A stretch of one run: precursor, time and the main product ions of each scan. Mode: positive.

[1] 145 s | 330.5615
70.066  3, 84.081  10, 130.085  12, 134.059  6, 136.077  2, 144.044  7, 162.055  100, 163.058  10, 174.022  6, 184.007  5, 184.134  2, 190.051  4, 192.033  5, 200.002  5, 202.017  16, 203.020  2, 206.012  4, 208.060  5, 210.045  4, 218.011  2, 220.029  11, 224.023  4, 229.157  3, 236.026  6, 238.037  9, 246.009  20, 250.185  3, 254.035  5, 256.049  6, 264.018  21, 267.208  2, 268.191  19, 269.195  3, 282.030  25, 283.034  4, 300.040  4

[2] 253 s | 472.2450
110.072  3, 124.076  5, 154.050  2, 156.076  2, 168.066  7, 180.102  100, 181.106  9, 199.179  4, 211.063  4, 229.075  6, 247.086  5, 303.171  14, 304.175  3, 333.173  2, 347.160  18, 348.164  3, 351.185  7, 369.194  5, 387.208  3, 433.157  3, 451.168  5, 469.309  4, 470.314  3

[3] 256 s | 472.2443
124.076  4, 168.065  6, 180.102  100, 181.106  11, 303.170  12, 304.174  3, 333.174  4, 347.161  20, 348.162  5, 351.185  6, 369.194  3, 433.158  2, 451.168  2

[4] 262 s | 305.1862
107.086  3, 120.082  7, 121.088  5, 122.061  3, 123.070  2, 134.097  3, 136.077  5, 162.093  4, 179.131  7, 180.102  100, 181.106  9, 182.116  3, 262.217  9, 290.212  54, 291.215  3

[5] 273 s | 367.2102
95.084  16, 105.069  11, 109.103  12, 117.070  9, 131.084  16, 133.103  20, 137.057  9, 137.097  13, 138.067  9, 143.085  21, 145.101  13, 147.115  12, 155.086  9, 157.102  10, 159.117  26, 161.094  18, 169.101  11, 171.117  9, 173.132  13, 178.097  9, 195.115  9, 197.131  11, 199.149  14, 209.131  11, 210.146  13, 211.149  11, 213.163  10, 227.142  13, 251.179  13, 255.177  10, 270.200  10, 273.180  9, 332.197  12, 335.233  18, 353.247  13, 367.208  100

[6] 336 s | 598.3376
123.043  3, 146.061  8, 159.116  3, 162.055  100, 163.059  10, 180.102  2, 188.072  8, 190.050  46, 191.053  7, 205.098  6, 208.061  55, 209.065  8, 319.244  3, 337.255  8, 338.255  2, 341.189  2, 355.262  8, 356.268  3, 541.342  4, 542.347  3

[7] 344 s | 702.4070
86.095  2, 116.071  3, 123.042  4, 158.119  2, 215.140  2, 229.156  3, 243.150  2, 287.178  9, 297.160  3, 315.170  2, 333.182  100, 334.186  20, 335.188  3, 402.241  2, 446.265  4, 447.263  2, 474.260  10, 475.259  4, 587.341  7, 588.346  3

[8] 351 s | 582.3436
95.086  3, 123.044  4, 135.079  2, 139.074  4, 146.060  100, 147.064  13, 155.083  2, 159.117  2, 161.130  2, 162.055  7, 174.055  58, 175.058  9, 177.090  2, 181.084  2, 190.050  3, 192.066  64, 193.070  6, 193.124  3, 208.062  2, 209.074  2, 223.095  2, 237.116  2, 240.103  5, 251.126  3, 311.145  3, 335.225  3, 337.248  3, 341.153  3, 353.248  2, 355.264  11, 356.266  4, 377.155  2, 481.330  3, 579.346  3, 580.353  3

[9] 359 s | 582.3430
121.103  2, 128.050  4, 135.117  3, 146.060  100, 147.063  12, 159.117  2, 162.055  24, 163.061  2, 174.055  48, 175.058  8, 190.050  12, 192.066  60, 193.071  8, 208.060  11, 209.077  2, 335.220  2, 337.255  4, 355.265  8, 357.278  2

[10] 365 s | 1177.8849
339.269  7, 357.280  100, 358.283  30, 359.286  4, 375.290  20, 376.293  5, 393.300  2, 767.581  3, 785.592  16, 786.596  8, 787.599  2

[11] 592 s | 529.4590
97.066  2, 123.042  12, 123.081  4, 137.058  6, 139.076  2, 165.090  3, 177.089  2, 179.067  3, 181.083  6, 183.063  2, 193.084  4, 195.100  4, 197.078  5, 207.100  2, 209.079  8, 211.096  2, 221.118  2, 223.095  3, 237.106  2, 239.086  2, 251.128  3, 253.106  3, 255.122  5, 265.104  2, 267.124  5, 269.138  2, 271.112  2, 279.156  2, 295.154  2, 325.160  3, 329.157  3, 339.178  2, 527.279  2, 527.399  8, 527.443  16, 529.460  100

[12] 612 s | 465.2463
109.100  15, 123.043  24, 123.080  16, 137.058  19, 163.073  14, 177.088  26, 179.070  15, 181.084  34, 193.084  44, 195.101  24, 209.079  28, 221.116  27, 223.097  18, 233.116  20, 235.094  13, 235.129  21, 237.111  23, 239.083  34, 251.083  100, 251.124  16, 252.083  25, 255.119  14, 263.161  14, 267.118  15, 277.144  22, 293.134  19, 295.154  15, 335.182  19, 337.160  17, 350.198  35, 351.209  65, 405.223  14, 463.227  21, 463.267  39, 463.328  26, 465.244  37

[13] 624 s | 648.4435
121.064  3, 123.042  12, 137.058  9, 165.052  3, 179.106  3, 181.084  8, 183.062  3, 193.083  5, 195.099  6, 197.080  9, 209.079  6, 211.092  5, 217.106  3, 221.117  3, 223.097  3, 237.115  3, 251.129  3, 255.120  8, 271.118  3, 283.115  3, 309.166  3, 311.147  3, 313.164  4, 325.165  5, 329.157  13, 330.162  3, 341.157  6, 343.174  4, 367.178  4, 403.193  5, 447.298  5, 585.520  3, 645.337  3, 645.541  7, 646.547  5, 648.442  100

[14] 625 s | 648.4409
123.042  15, 137.057  7, 153.055  3, 179.071  3, 181.084  9, 183.063  3, 193.083  6, 195.097  5, 197.077  9, 207.098  3, 209.080  5, 211.092  5, 223.094  4, 235.129  4, 237.110  6, 239.126  4, 253.107  5, 255.120  10, 267.121  3, 271.113  3, 293.173  3, 309.133  3, 329.157  14, 330.161  3, 341.159  9, 345.153  3, 351.180  3, 387.202  4, 389.249  3, 403.191  4, 438.285  3, 447.297  3, 585.514  3, 645.530  6, 646.539  4, 648.441  100

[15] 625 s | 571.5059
123.042  17, 137.057  12, 138.064  3, 165.052  3, 177.090  3, 179.068  4, 179.107  3, 181.083  9, 183.063  3, 193.085  7, 195.101  6, 197.079  7, 207.100  4, 209.079  8, 221.115  4, 223.094  6, 237.108  6, 251.124  4, 253.106  5, 255.121  5, 267.120  4, 271.117  3, 279.122  4, 293.138  5, 295.118  4, 295.154  5, 309.169  4, 311.145  4, 313.160  5, 323.149  4, 325.163  4, 329.158  7, 369.186  3, 569.308  3, 569.488  18, 571.506  100

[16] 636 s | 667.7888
123.042  10, 137.058  4, 163.072  2, 181.082  5, 193.083  3, 195.100  5, 197.079  6, 209.081  3, 211.095  3, 221.113  3, 223.093  2, 235.132  2, 237.108  4, 251.125  2, 253.105  2, 253.140  3, 255.122  5, 267.118  2, 271.115  2, 279.123  2, 293.171  2, 311.149  2, 323.146  2, 329.157  4, 341.158  2, 351.179  2, 363.178  2, 367.175  3, 369.189  3, 381.186  2, 389.248  2, 409.267  3, 438.285  3, 447.295  3, 665.341  2, 667.789  100

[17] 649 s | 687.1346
123.042  7, 137.058  5, 181.084  5, 183.064  2, 193.085  3, 195.100  3, 197.079  4, 209.079  4, 211.095  2, 223.095  2, 237.114  4, 253.103  2, 253.143  2, 255.120  4, 267.121  2, 271.115  2, 313.166  2, 329.156  7, 341.158  3, 369.188  2, 380.246  2, 385.183  3, 389.251  2, 409.265  2, 438.286  2, 447.293  3, 467.307  3, 505.337  2, 563.370  2, 627.569  2, 679.461  3, 685.345  2, 685.438  7, 685.526  2, 685.574  4, 687.134  100

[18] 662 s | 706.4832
117.091  2, 123.042  5, 137.058  2, 181.084  2, 193.084  2, 195.098  3, 197.078  3, 209.080  2, 211.094  3, 235.135  1, 237.109  3, 251.126  2, 253.105  2, 255.120  4, 295.153  1, 329.159  4, 345.157  1, 369.185  1, 380.246  2, 385.187  2, 387.197  2, 389.252  2, 399.203  1, 403.195  2, 409.266  2, 438.287  2, 438.790  2, 447.293  2, 467.310  3, 467.810  2, 496.333  1, 505.335  2, 525.351  2, 679.465  1, 703.405  2, 706.482  100

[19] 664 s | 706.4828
123.042  3, 137.058  4, 181.083  3, 195.100  2, 197.078  4, 209.078  2, 211.095  3, 223.093  2, 237.109  2, 239.094  2, 253.106  2, 255.121  6, 267.121  2, 285.131  1, 311.147  2, 313.165  2, 329.160  5, 341.158  2, 345.155  2, 380.246  1, 385.186  2, 387.198  3, 397.185  1, 399.194  1, 403.195  3, 409.266  2, 438.287  2, 447.290  2, 467.309  3, 467.807  1, 496.329  2, 563.379  1, 621.418  1, 679.462  1, 703.457  1, 706.482  100

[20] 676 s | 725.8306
123.042  6, 137.057  3, 181.084  2, 193.083  2, 195.099  1, 197.080  3, 209.080  3, 237.111  2, 251.125  1, 253.105  2, 255.118  3, 267.122  1, 271.115  2, 295.152  1, 309.167  2, 329.158  3, 341.157  2, 351.181  1, 353.189  1, 359.171  1, 369.189  2, 380.245  2, 385.186  1, 387.203  2, 389.250  1, 403.195  1, 409.264  2, 425.223  1, 438.287  3, 447.293  2, 467.306  2, 496.328  1, 685.434  10, 686.439  4, 723.374  2, 725.829  100

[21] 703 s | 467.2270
121.063  21, 123.042  100, 137.056  32, 153.056  15, 163.072  19, 164.080  13, 165.052  18, 177.092  29, 179.067  25, 179.102  18, 181.085  36, 183.062  17, 193.086  28, 195.099  21, 197.080  26, 207.101  18, 209.080  34, 221.116  19, 223.094  39, 235.132  28, 237.111  31, 249.113  14, 251.126  22, 265.104  15, 267.122  24, 277.137  15, 279.122  19, 279.157  17, 281.134  18, 293.134  15, 297.131  12, 335.191  15, 337.166  17, 407.245  16, 465.240  52, 467.233  17

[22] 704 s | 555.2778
123.042  100, 137.059  39, 163.074  13, 164.079  12, 177.089  18, 179.069  18, 179.106  17, 181.084  64, 183.063  20, 193.083  30, 195.101  39, 197.080  28, 209.081  21, 211.095  21, 223.093  18, 235.132  18, 237.110  34, 239.125  22, 251.092  12, 251.127  28, 253.106  13, 255.121  30, 265.104  13, 267.119  21, 293.136  14, 293.173  18, 295.151  26, 309.131  13, 309.169  19, 311.146  20, 313.164  14, 323.144  12, 551.628  12, 552.635  26, 553.301  18, 555.279  21

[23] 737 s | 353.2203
83.061  6, 109.066  6, 123.080  7, 124.088  16, 148.088  54, 149.091  6, 168.991  5, 230.142  100, 231.143  11, 254.141  5

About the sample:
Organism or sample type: Mus musculus
Instrument: maXis
Study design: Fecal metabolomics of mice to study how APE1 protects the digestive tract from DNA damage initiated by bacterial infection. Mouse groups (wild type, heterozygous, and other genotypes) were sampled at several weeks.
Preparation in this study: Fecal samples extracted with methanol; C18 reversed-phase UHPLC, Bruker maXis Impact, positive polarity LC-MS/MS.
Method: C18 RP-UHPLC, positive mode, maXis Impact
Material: feces
Extract: methanol
Project: SEED Mouse Fecal
Keywords: mouse, fecal, SEED
